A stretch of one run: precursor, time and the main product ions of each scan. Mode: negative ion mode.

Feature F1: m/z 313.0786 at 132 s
peak_list <- data.frame(mz = c(74.9894, 89.0414, 91.0207, 93.0000, 149.0084, 223.0280, 264.9837, 297.0475),
  intensity = c(83, 112, 638, 112, 22, 1000, 22, 85))

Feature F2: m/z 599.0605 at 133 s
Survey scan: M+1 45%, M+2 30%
peak_list <- data.frame(mz = c(123.1075, 230.8509, 275.1975, 418.9601, 490.9984, 516.2057),
  intensity = c(83, 70, 72, 1000, 134, 76))

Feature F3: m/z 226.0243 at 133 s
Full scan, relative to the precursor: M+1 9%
peak_list <- data.frame(mz = c(74.9893, 75.9888, 76.9862, 92.9998, 93.9994, 94.9964, 150.0082, 209.9756, 209.9942, 226.0260),
  intensity = c(18, 14, 14, 27, 14, 15, 29, 23, 27, 1000))

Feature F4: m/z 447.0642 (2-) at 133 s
peak_list <- data.frame(mz = c(68.7353, 112.0036, 146.1662, 208.9751, 223.0275, 225.0072, 300.2155, 300.7104, 357.0157, 389.3017),
  intensity = c(66, 81, 74, 145, 601, 1000, 99, 75, 230, 77))

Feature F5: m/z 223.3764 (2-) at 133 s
peak_list <- data.frame(mz = c(74.9893, 92.9999, 149.0085, 206.9974, 241.0383),
  intensity = c(1000, 467, 608, 411, 215))

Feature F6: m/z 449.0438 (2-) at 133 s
peak_list <- data.frame(mz = c(208.9759, 225.0078, 227.0039, 268.9433, 282.9949, 299.0269, 342.9615, 358.9922, 389.0777, 449.0395),
  intensity = c(167, 73, 69, 286, 391, 1000, 273, 238, 145, 244))

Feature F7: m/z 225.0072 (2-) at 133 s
peak_list <- data.frame(mz = c(74.9893, 76.9861, 93.0000, 94.9966, 149.0085, 151.0049, 165.0395, 208.9752, 208.9939, 243.0357),
  intensity = c(979, 438, 784, 183, 1000, 548, 252, 426, 637, 499))

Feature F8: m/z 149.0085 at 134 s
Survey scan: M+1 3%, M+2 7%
peak_list <- data.frame(mz = c(59.9658, 74.9893, 92.9999, 121.0195, 149.0085),
  intensity = c(7, 73, 54, 5, 1000))

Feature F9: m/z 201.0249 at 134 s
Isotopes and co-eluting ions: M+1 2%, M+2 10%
peak_list <- data.frame(mz = c(59.0124, 157.0347, 159.0141, 201.0251),
  intensity = c(1000, 55, 55, 130))

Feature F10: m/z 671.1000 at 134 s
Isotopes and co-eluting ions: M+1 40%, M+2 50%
peak_list <- data.frame(mz = c(75.7670, 90.4605, 128.2540, 142.3131, 160.3531, 170.6746, 192.5656, 346.0782, 491.0008, 519.7487),
  intensity = c(114, 106, 87, 93, 85, 88, 96, 98, 1000, 105))

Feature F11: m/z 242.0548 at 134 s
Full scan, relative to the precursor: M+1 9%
peak_list <- data.frame(mz = c(91.0208, 92.0197, 93.0175, 224.0285, 225.0248, 226.0259),
  intensity = c(49, 25, 35, 226, 78, 1000))

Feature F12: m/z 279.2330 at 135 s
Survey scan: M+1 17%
peak_list <- data.frame(mz = c(61.1262, 66.9383, 100.1632, 100.3862, 103.5987, 104.6218, 109.9421, 265.3755, 279.2331),
  intensity = c(51, 57, 54, 64, 59, 52, 55, 67, 1000))

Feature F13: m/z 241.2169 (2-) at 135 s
peak_list <- data.frame(mz = c(74.9893, 91.0207, 92.9999, 93.0176, 223.0280, 224.0284, 225.0251, 226.0258, 241.2174, 243.0366),
  intensity = c(22, 78, 23, 36, 157, 24, 1000, 26, 27, 23))

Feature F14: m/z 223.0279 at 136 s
peak_list <- data.frame(mz = c(74.9893, 93.0000, 149.0084, 206.9960, 223.0280),
  intensity = c(51, 24, 40, 23, 1000))

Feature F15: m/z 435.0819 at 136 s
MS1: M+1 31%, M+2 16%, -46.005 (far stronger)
peak_list <- data.frame(mz = c(59.0124, 208.9754, 256.2383, 282.9951, 299.0264, 301.0053, 317.0369, 373.0468, 389.0761, 423.7077),
  intensity = c(105, 160, 28, 317, 1000, 59, 45, 40, 85, 26))

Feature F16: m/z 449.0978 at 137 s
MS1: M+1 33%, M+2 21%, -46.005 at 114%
peak_list <- data.frame(mz = c(208.9758, 225.0082, 227.0054, 268.9429, 282.9958, 299.0266, 342.9625, 358.9939, 377.0066, 389.0777),
  intensity = c(197, 120, 111, 218, 421, 1000, 323, 189, 94, 120))

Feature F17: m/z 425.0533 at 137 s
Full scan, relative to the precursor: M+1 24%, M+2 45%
peak_list <- data.frame(mz = c(58.4724, 82.8923, 120.4158, 122.4857, 141.5023, 164.2530, 167.5050, 216.0343, 261.2393),
  intensity = c(734, 717, 772, 928, 729, 749, 766, 1000, 880))

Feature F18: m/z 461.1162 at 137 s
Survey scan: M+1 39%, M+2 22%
peak_list <- data.frame(mz = c(89.0414, 223.0279, 249.3042, 281.0157, 282.9953, 336.9812, 339.0030, 355.0338, 371.0660, 445.0851),
  intensity = c(819, 31, 33, 294, 86, 30, 155, 60, 1000, 90))

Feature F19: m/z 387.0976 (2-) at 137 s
peak_list <- data.frame(mz = c(70.3516, 132.6023, 146.6761, 149.0085, 149.4326, 165.0402, 226.8495, 297.0475, 299.0248, 330.5248),
  intensity = c(88, 101, 105, 380, 96, 450, 117, 1000, 127, 114))

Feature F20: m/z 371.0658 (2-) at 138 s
peak_list <- data.frame(mz = c(63.1485, 81.4195, 83.9923, 89.0413, 105.8752, 149.0082, 168.2436, 223.0279, 295.2654, 356.0223),
  intensity = c(52, 57, 58, 406, 53, 404, 58, 1000, 56, 67))

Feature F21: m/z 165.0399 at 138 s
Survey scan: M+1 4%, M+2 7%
peak_list <- data.frame(mz = c(74.9893, 91.0207, 93.0000, 149.0085, 165.0399),
  intensity = c(81, 45, 43, 1000, 155))

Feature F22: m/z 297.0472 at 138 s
peak_list <- data.frame(mz = c(93.0004, 149.0085, 172.8827, 223.0282, 264.9849, 281.0156, 282.9959, 297.0474),
  intensity = c(57, 667, 33, 51, 399, 344, 62, 1000))

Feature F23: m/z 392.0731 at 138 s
peak_list <- data.frame(mz = c(209.9770, 210.9734, 211.9743, 283.9963, 284.9938, 285.9940, 300.0291, 301.0250, 302.0255, 304.0045),
  intensity = c(143, 160, 152, 235, 402, 598, 404, 532, 1000, 108))

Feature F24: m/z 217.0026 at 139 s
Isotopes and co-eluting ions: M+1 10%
peak_list <- data.frame(mz = c(59.0124, 85.9000, 116.0671, 132.9808, 139.0366, 157.9674, 174.9917, 214.7757, 217.0027),
  intensity = c(1000, 36, 44, 47, 36, 37, 433, 46, 180))

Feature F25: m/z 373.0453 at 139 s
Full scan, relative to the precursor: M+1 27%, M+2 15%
peak_list <- data.frame(mz = c(74.9893, 89.0413, 91.0207, 93.0000, 225.0064, 266.9645, 282.9952, 357.0143, 358.9936, 373.0455),
  intensity = c(98, 107, 1000, 128, 127, 70, 661, 413, 206, 280))

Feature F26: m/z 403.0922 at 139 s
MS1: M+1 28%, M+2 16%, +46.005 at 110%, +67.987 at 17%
peak_list <- data.frame(mz = c(89.0415, 222.9932, 264.9844, 281.0165, 282.9938, 285.9601, 297.0107, 299.0271, 313.0424, 387.0616),
  intensity = c(114, 43, 311, 106, 84, 39, 53, 96, 1000, 71))

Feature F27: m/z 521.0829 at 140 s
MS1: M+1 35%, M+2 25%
peak_list <- data.frame(mz = c(89.0416, 128.9185, 262.0138, 282.9944, 299.0257, 340.9833, 431.0316, 521.0831),
  intensity = c(680, 237, 228, 456, 338, 1000, 630, 795))

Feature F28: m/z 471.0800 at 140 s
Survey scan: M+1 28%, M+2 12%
peak_list <- data.frame(mz = c(177.0012, 208.9740, 248.8370, 264.1950, 282.9955, 299.0267, 301.0119, 349.2641, 357.0126, 411.0480),
  intensity = c(76, 146, 77, 90, 527, 1000, 77, 90, 99, 161))

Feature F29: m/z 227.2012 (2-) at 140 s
peak_list <- data.frame(mz = c(67.3591, 68.6271, 93.0001, 104.1647, 111.8199, 167.0372, 196.4828, 208.9762, 210.9557, 227.2014),
  intensity = c(45, 45, 58, 47, 57, 57, 50, 212, 120, 1000))

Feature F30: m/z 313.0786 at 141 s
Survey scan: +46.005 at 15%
peak_list <- data.frame(mz = c(74.9893, 89.0414, 91.0207, 92.9998, 223.0280, 264.9856, 297.0476),
  intensity = c(142, 50, 1000, 146, 562, 24, 68))

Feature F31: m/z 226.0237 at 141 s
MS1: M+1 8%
peak_list <- data.frame(mz = c(59.0123, 74.9893, 92.9998, 150.0085, 159.8369, 166.0416, 209.1562, 209.9763, 226.0259),
  intensity = c(26, 33, 37, 46, 26, 29, 23, 52, 1000))

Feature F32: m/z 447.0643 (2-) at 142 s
peak_list <- data.frame(mz = c(67.8769, 92.1527, 123.1368, 208.0865, 208.9759, 223.0281, 225.0072, 237.8210, 268.4828, 357.0137),
  intensity = c(41, 59, 45, 43, 82, 351, 1000, 44, 52, 173))

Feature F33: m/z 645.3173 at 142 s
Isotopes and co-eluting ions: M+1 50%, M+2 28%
peak_list <- data.frame(mz = c(63.9198, 238.2250, 255.2340, 282.9943, 299.0266, 389.0771, 418.9592, 599.9954),
  intensity = c(110, 118, 113, 283, 1000, 177, 138, 148))

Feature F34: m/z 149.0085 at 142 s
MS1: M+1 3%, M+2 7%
peak_list <- data.frame(mz = c(51.9971, 59.9658, 74.9892, 92.9998, 149.0085),
  intensity = c(5, 7, 82, 58, 1000))

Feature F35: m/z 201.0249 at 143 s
peak_list <- data.frame(mz = c(59.0124, 157.0350, 159.0140, 201.0248),
  intensity = c(1000, 46, 63, 125))

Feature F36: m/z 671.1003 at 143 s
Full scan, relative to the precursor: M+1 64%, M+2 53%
peak_list <- data.frame(mz = c(120.9259, 269.7271, 358.4356, 490.9999, 491.0669),
  intensity = c(63, 57, 64, 1000, 82))

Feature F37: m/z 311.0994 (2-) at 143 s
peak_list <- data.frame(mz = c(88.3106, 89.0414, 101.6908, 149.0086, 215.0432, 221.0491, 223.0280, 252.1472, 279.0365, 311.0994),
  intensity = c(47, 856, 49, 79, 46, 316, 104, 56, 177, 1000))

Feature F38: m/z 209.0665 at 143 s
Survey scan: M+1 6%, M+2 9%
peak_list <- data.frame(mz = c(74.9894, 80.8744, 92.9998, 132.9438, 149.0085, 167.0189, 195.9498),
  intensity = c(31, 20, 21, 22, 1000, 63, 23))

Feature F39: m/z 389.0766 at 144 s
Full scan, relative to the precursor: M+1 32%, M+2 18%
peak_list <- data.frame(mz = c(208.9758, 266.9638, 282.9952, 299.0266, 301.0057, 373.0438),
  intensity = c(301, 79, 555, 1000, 85, 43))

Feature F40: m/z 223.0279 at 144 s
peak_list <- data.frame(mz = c(74.9893, 93.0000, 149.0085, 206.9967, 223.0280),
  intensity = c(64, 25, 39, 29, 1000))

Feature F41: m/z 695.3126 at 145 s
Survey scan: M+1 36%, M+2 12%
peak_list <- data.frame(mz = c(59.0124, 74.9685, 86.9360, 237.0636, 258.8575, 445.0580, 695.3138),
  intensity = c(1000, 112, 108, 127, 119, 129, 221))

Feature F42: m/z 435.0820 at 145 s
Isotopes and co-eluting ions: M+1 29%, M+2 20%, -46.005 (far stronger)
peak_list <- data.frame(mz = c(59.0125, 207.7873, 208.9758, 266.9641, 282.9951, 299.0264, 301.0068, 317.0375, 373.0455, 389.0774),
  intensity = c(141, 27, 130, 39, 382, 1000, 63, 45, 71, 123))

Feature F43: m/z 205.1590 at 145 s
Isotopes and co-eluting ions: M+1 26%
peak_list <- data.frame(mz = c(86.9229, 110.9283, 139.0939, 205.1593),
  intensity = c(30, 31, 31, 1000))

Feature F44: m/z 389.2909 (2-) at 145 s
peak_list <- data.frame(mz = c(59.0124, 208.9759, 266.9638, 282.9952, 283.9953, 299.0265, 300.0271, 301.0057, 317.0378, 373.0455),
  intensity = c(65, 351, 108, 672, 33, 1000, 57, 70, 26, 56))

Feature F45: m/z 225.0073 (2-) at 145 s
peak_list <- data.frame(mz = c(74.9893, 76.9862, 92.9999, 94.9967, 149.0084, 151.0050, 208.9749, 208.9937, 243.0356),
  intensity = c(1000, 385, 632, 275, 500, 538, 317, 664, 484))

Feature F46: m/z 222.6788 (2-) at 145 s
peak_list <- data.frame(mz = c(74.9893, 92.9999, 149.0084, 206.9966, 241.0387),
  intensity = c(1000, 458, 691, 554, 266))

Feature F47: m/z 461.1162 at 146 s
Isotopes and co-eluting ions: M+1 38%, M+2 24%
peak_list <- data.frame(mz = c(89.0414, 149.0089, 264.9863, 281.0159, 282.9951, 339.0040, 355.0355, 371.0658, 375.0234, 445.0850),
  intensity = c(801, 24, 27, 215, 34, 157, 55, 1000, 29, 63))

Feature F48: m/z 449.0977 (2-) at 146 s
peak_list <- data.frame(mz = c(89.0415, 208.9777, 225.0070, 227.0045, 268.9428, 282.9951, 299.0266, 342.9620, 358.9921, 377.0041),
  intensity = c(148, 131, 140, 167, 775, 264, 527, 1000, 734, 425))

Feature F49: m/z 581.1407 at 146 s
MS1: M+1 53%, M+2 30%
peak_list <- data.frame(mz = c(59.0122, 91.0207, 93.0003, 103.0941, 149.0087, 165.0400, 188.2411, 195.1421, 223.0278, 351.4203),
  intensity = c(132, 1000, 192, 176, 155, 213, 150, 191, 912, 174))

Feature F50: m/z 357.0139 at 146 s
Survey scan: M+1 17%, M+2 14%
peak_list <- data.frame(mz = c(59.0124, 69.9795, 141.8299, 149.0089, 156.1607, 183.1310, 297.0479, 315.0611, 317.0070, 357.0136),
  intensity = c(153, 168, 161, 229, 171, 192, 562, 164, 150, 1000))

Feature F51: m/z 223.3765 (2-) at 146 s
peak_list <- data.frame(mz = c(74.9893, 93.0000, 149.0084, 206.9966, 241.0390),
  intensity = c(1000, 524, 669, 566, 346))

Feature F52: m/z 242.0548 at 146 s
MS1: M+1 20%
peak_list <- data.frame(mz = c(91.0206, 92.0200, 93.0174, 224.0287, 225.0252, 226.0258),
  intensity = c(46, 26, 29, 163, 72, 1000))

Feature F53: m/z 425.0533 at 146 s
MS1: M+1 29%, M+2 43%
peak_list <- data.frame(mz = c(59.8147, 66.9921, 75.6037, 86.0372, 143.2883, 255.9622, 279.4913, 363.6458),
  intensity = c(754, 775, 855, 808, 938, 978, 1000, 999))

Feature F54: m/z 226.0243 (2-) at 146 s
peak_list <- data.frame(mz = c(74.9892, 92.9998, 93.9992, 94.9965, 150.0079, 151.0054, 209.9758, 209.9933, 226.0258, 244.0358),
  intensity = c(18, 17, 13, 16, 13, 12, 14, 21, 1000, 22))

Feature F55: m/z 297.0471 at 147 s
peak_list <- data.frame(mz = c(74.9893, 89.0415, 149.0086, 155.9454, 223.0277, 264.9562, 264.9846, 281.0160, 282.9953, 297.0473),
  intensity = c(20, 15, 725, 17, 46, 28, 495, 237, 37, 1000))

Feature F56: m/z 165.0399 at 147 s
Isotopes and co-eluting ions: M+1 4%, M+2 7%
peak_list <- data.frame(mz = c(74.9893, 91.0207, 93.0000, 149.0085, 165.0399),
  intensity = c(69, 43, 55, 1000, 161))

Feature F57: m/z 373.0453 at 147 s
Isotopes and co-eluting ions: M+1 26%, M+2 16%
peak_list <- data.frame(mz = c(89.0414, 91.0207, 93.0000, 225.0074, 266.9645, 282.9953, 301.0066, 357.0144, 358.9951, 373.0455),
  intensity = c(120, 209, 35, 57, 85, 1000, 38, 259, 71, 407))

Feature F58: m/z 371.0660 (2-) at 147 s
peak_list <- data.frame(mz = c(89.0414, 100.5633, 103.8769, 149.0082, 205.5028, 223.0279, 281.0168, 315.3634, 339.0062, 371.0640),
  intensity = c(725, 61, 50, 345, 66, 1000, 71, 89, 73, 83))

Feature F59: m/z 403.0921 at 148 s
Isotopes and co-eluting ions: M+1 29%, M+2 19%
peak_list <- data.frame(mz = c(89.0414, 165.0035, 264.9847, 281.0161, 282.9945, 297.0117, 299.0259, 301.0066, 313.0423, 387.0615),
  intensity = c(153, 36, 389, 140, 89, 58, 129, 45, 1000, 117))

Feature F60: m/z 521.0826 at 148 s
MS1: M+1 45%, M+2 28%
peak_list <- data.frame(mz = c(89.0418, 100.0568, 183.2174, 340.9836, 371.0678, 431.0332, 521.0884),
  intensity = c(270, 159, 186, 1000, 277, 681, 252))

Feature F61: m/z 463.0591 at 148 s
peak_list <- data.frame(mz = c(89.0414, 186.9787, 282.9612, 282.9921, 340.9808, 341.3278, 371.0661, 373.0098, 373.0634, 463.0581),
  intensity = c(1000, 117, 209, 214, 120, 109, 195, 469, 728, 412))

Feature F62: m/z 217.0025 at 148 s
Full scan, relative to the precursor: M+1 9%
peak_list <- data.frame(mz = c(54.9481, 59.0124, 174.9917, 192.0301, 217.0025),
  intensity = c(28, 1000, 496, 36, 137))

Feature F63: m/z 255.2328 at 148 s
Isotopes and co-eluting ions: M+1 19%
peak_list <- data.frame(mz = c(126.1185, 255.2329),
  intensity = c(6, 1000))

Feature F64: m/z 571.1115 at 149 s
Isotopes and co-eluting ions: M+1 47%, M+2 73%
peak_list <- data.frame(mz = c(89.9894, 112.1403, 132.1554, 152.9276, 221.1420, 360.7633, 522.7427),
  intensity = c(1000, 814, 872, 942, 843, 905, 899))

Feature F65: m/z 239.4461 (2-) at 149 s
peak_list <- data.frame(mz = c(74.9893, 91.0207, 223.0280, 224.0285),
  intensity = c(39, 128, 1000, 194))

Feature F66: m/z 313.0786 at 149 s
peak_list <- data.frame(mz = c(74.9893, 91.0207, 93.0000, 297.0476),
  intensity = c(128, 1000, 130, 21))

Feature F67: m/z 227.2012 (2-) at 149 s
peak_list <- data.frame(mz = c(59.7898, 76.9863, 93.0000, 109.6780, 151.0052, 158.1598, 167.0371, 210.9718, 227.2013, 245.0337),
  intensity = c(22, 26, 26, 25, 29, 23, 24, 55, 1000, 39))

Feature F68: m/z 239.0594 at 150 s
peak_list <- data.frame(mz = c(74.9894, 91.0207, 223.0280),
  intensity = c(29, 110, 1000))

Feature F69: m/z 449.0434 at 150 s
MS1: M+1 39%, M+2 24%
peak_list <- data.frame(mz = c(225.0071, 225.0255, 227.0048, 268.9430, 282.9934, 299.0271, 342.9618, 358.9916, 377.0049, 449.0425),
  intensity = c(385, 176, 485, 1000, 140, 210, 951, 702, 358, 972))

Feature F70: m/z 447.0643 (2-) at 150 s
peak_list <- data.frame(mz = c(89.0416, 208.9756, 223.0280, 225.0074, 243.0174, 295.4344, 333.6739, 340.9826, 357.0132, 447.0708),
  intensity = c(37, 128, 416, 1000, 56, 29, 29, 42, 216, 38))

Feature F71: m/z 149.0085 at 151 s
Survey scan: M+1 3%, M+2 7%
peak_list <- data.frame(mz = c(59.9658, 74.9893, 92.9999, 141.1877, 149.0085),
  intensity = c(5, 71, 54, 6, 1000))

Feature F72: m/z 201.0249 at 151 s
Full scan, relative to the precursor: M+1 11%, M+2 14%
peak_list <- data.frame(mz = c(59.0124, 157.0351, 159.0138, 201.0250),
  intensity = c(1000, 41, 61, 108))

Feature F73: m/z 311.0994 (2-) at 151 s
peak_list <- data.frame(mz = c(62.3797, 89.0415, 131.4111, 149.0082, 171.4093, 209.3107, 221.0492, 237.7339, 279.0375, 311.1001),
  intensity = c(113, 1000, 141, 133, 116, 114, 214, 117, 286, 957))

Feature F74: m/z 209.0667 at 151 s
peak_list <- data.frame(mz = c(74.9892, 80.0492, 92.9998, 117.9156, 149.0085, 150.9870, 167.0192, 184.2135),
  intensity = c(38, 36, 37, 27, 1000, 32, 60, 26))

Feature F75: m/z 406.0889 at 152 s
peak_list <- data.frame(mz = c(52.0031, 72.0624, 78.8984, 126.0435, 267.9830, 314.0430, 315.0417, 316.0404, 350.2488, 390.0626),
  intensity = c(117, 117, 144, 129, 208, 353, 347, 1000, 169, 178))

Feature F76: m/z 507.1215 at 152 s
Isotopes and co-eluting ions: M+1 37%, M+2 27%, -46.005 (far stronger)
peak_list <- data.frame(mz = c(59.0124, 89.0414, 223.0285, 225.0078, 281.0161, 282.9957, 339.0041, 371.0663, 445.0865, 461.1185),
  intensity = c(64, 550, 76, 134, 186, 83, 93, 1000, 77, 173))

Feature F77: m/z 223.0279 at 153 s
peak_list <- data.frame(mz = c(74.9893, 92.9999, 149.0084, 206.9962, 223.0280),
  intensity = c(53, 18, 37, 20, 1000))

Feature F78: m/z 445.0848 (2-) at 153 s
peak_list <- data.frame(mz = c(89.0414, 266.9633, 282.9952, 339.0045, 355.0347, 357.0137, 445.0849),
  intensity = c(1000, 23, 149, 96, 466, 83, 471))

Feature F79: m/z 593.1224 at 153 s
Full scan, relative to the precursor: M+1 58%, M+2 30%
peak_list <- data.frame(mz = c(89.0414, 253.9236, 340.9829, 366.7188, 409.5003, 415.0018, 431.0329, 512.2631, 575.8434, 593.1244),
  intensity = c(1000, 55, 167, 54, 55, 135, 167, 55, 58, 312))

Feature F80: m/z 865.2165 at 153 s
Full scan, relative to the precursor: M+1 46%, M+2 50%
peak_list <- data.frame(mz = c(78.8849, 86.9745, 89.0411, 173.0880, 231.1966, 281.0175, 313.0430, 371.0664, 461.1169, 694.9064),
  intensity = c(277, 290, 422, 315, 344, 341, 633, 1000, 450, 366))

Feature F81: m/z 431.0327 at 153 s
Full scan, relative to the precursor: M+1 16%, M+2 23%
peak_list <- data.frame(mz = c(89.0414, 282.9949, 299.0262, 341.0726, 373.1822, 398.9720, 431.0327),
  intensity = c(475, 1000, 956, 432, 179, 202, 513))

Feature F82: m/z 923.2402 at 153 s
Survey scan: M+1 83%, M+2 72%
peak_list <- data.frame(mz = c(89.0414, 281.0161, 282.9952, 299.0266, 339.0034, 355.0354, 371.0662, 389.0760, 445.0847, 461.1165),
  intensity = c(470, 202, 79, 117, 85, 47, 1000, 20, 104, 328))

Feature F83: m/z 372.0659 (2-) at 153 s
peak_list <- data.frame(mz = c(89.0414, 90.0409, 149.0086, 223.0285, 224.0289, 282.0165, 283.9953, 340.0039, 357.0122, 372.0658),
  intensity = c(1000, 203, 138, 135, 140, 258, 77, 140, 73, 316))

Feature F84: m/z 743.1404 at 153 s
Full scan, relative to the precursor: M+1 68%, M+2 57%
peak_list <- data.frame(mz = c(89.0414, 299.6942, 384.4520, 491.0002, 565.0219, 653.0911),
  intensity = c(731, 111, 95, 1000, 184, 385))

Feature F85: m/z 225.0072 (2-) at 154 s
peak_list <- data.frame(mz = c(74.9893, 76.9862, 92.9998, 94.9967, 149.0087, 151.0043, 208.9749, 208.9938, 243.0363),
  intensity = c(1000, 473, 740, 222, 567, 535, 670, 812, 471))

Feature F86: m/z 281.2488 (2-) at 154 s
peak_list <- data.frame(mz = c(54.2347, 63.5787, 69.6569, 82.6952, 92.1590, 124.5773, 142.9147, 272.2641, 272.4566, 281.2486),
  intensity = c(33, 37, 32, 37, 63, 36, 40, 42, 36, 1000))

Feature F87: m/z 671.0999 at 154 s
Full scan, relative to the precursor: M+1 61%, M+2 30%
peak_list <- data.frame(mz = c(150.8144, 250.2731, 312.0929, 490.9999, 516.0314),
  intensity = c(27, 27, 28, 1000, 32))

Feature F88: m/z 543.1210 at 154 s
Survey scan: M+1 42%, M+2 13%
peak_list <- data.frame(mz = c(89.0413, 118.9692, 146.9867, 281.0167, 321.0498, 371.0667, 392.2090, 445.0750, 461.1143),
  intensity = c(534, 69, 76, 214, 103, 1000, 81, 76, 126))

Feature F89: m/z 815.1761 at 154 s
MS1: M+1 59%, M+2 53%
peak_list <- data.frame(mz = c(89.0413, 261.7740, 272.8494, 491.0011, 653.0896, 720.3904),
  intensity = c(1000, 281, 227, 753, 352, 258))

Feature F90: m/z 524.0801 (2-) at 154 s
peak_list <- data.frame(mz = c(59.0125, 61.9870, 89.0413, 301.0249, 343.9840, 373.0620, 374.0663, 434.0283, 448.0775, 524.0817),
  intensity = c(949, 945, 923, 241, 234, 300, 1000, 396, 313, 741))

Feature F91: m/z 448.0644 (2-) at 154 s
peak_list <- data.frame(mz = c(89.0413, 223.0283, 224.0291, 225.0076, 226.0077, 321.5258, 344.9849, 358.0161, 363.6701, 405.5728),
  intensity = c(588, 385, 411, 945, 1000, 179, 211, 466, 192, 180))

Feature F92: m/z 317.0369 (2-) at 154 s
peak_list <- data.frame(mz = c(91.0208, 159.8347, 161.7691, 192.6675, 208.9755, 210.9553, 226.9866, 244.0815, 244.9957, 274.1441),
  intensity = c(84, 41, 45, 47, 323, 167, 1000, 44, 47, 41))

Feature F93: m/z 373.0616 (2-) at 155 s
peak_list <- data.frame(mz = c(89.0414, 91.0206, 225.0059, 266.9630, 282.9949, 301.0053, 357.0132, 358.9938, 375.0247),
  intensity = c(221, 133, 23, 81, 1000, 37, 266, 47, 40))

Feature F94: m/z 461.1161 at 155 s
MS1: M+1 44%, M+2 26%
peak_list <- data.frame(mz = c(89.0414, 264.9847, 281.0157, 282.9936, 299.0276, 339.0035, 355.0350, 371.0659, 445.0832, 461.1139),
  intensity = c(1000, 31, 304, 73, 26, 187, 62, 973, 98, 25))

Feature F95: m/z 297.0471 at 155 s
peak_list <- data.frame(mz = c(74.9893, 89.0417, 92.9998, 149.0085, 223.0287, 264.9845, 281.0158, 282.9950, 297.0471),
  intensity = c(32, 17, 22, 660, 35, 439, 257, 66, 1000))

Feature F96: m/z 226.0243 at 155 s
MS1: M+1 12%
peak_list <- data.frame(mz = c(74.9892, 75.9888, 76.9861, 92.9999, 94.9967, 150.0085, 151.0049, 209.9758, 209.9936, 226.0260),
  intensity = c(25, 13, 12, 18, 10, 20, 13, 17, 23, 1000))

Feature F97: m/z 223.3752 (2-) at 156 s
peak_list <- data.frame(mz = c(59.9659, 74.9893, 92.9999, 149.0082, 206.9963, 241.0391),
  intensity = c(112, 1000, 400, 549, 322, 151))

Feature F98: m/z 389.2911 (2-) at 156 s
peak_list <- data.frame(mz = c(59.0124, 149.0088, 208.9758, 266.9637, 282.9953, 299.0266, 300.0274, 301.0054, 317.0369, 373.0453),
  intensity = c(85, 44, 325, 103, 620, 1000, 47, 84, 33, 53))

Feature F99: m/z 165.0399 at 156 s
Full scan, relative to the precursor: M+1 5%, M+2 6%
peak_list <- data.frame(mz = c(74.9893, 91.0207, 92.9999, 149.0085, 165.0399),
  intensity = c(69, 46, 49, 1000, 157))

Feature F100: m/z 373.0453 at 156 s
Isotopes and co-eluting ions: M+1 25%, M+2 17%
peak_list <- data.frame(mz = c(89.0413, 91.0207, 91.0381, 149.0083, 225.0252, 266.9645, 282.9951, 357.0139, 358.9944, 373.0450),
  intensity = c(212, 117, 26, 29, 32, 94, 1000, 250, 30, 444))

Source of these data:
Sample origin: Homo sapiens
Acquired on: Thermo Scientific Q Exactive Orbitrap
Study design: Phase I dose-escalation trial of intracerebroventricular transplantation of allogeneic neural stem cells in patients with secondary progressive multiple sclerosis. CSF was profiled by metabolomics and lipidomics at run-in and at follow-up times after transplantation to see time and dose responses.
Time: 12 months after transplantation
Clinical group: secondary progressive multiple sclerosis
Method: lipidomics negative mode
Treatment: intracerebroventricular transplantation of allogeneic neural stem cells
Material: cerebrospinal fluid
Title: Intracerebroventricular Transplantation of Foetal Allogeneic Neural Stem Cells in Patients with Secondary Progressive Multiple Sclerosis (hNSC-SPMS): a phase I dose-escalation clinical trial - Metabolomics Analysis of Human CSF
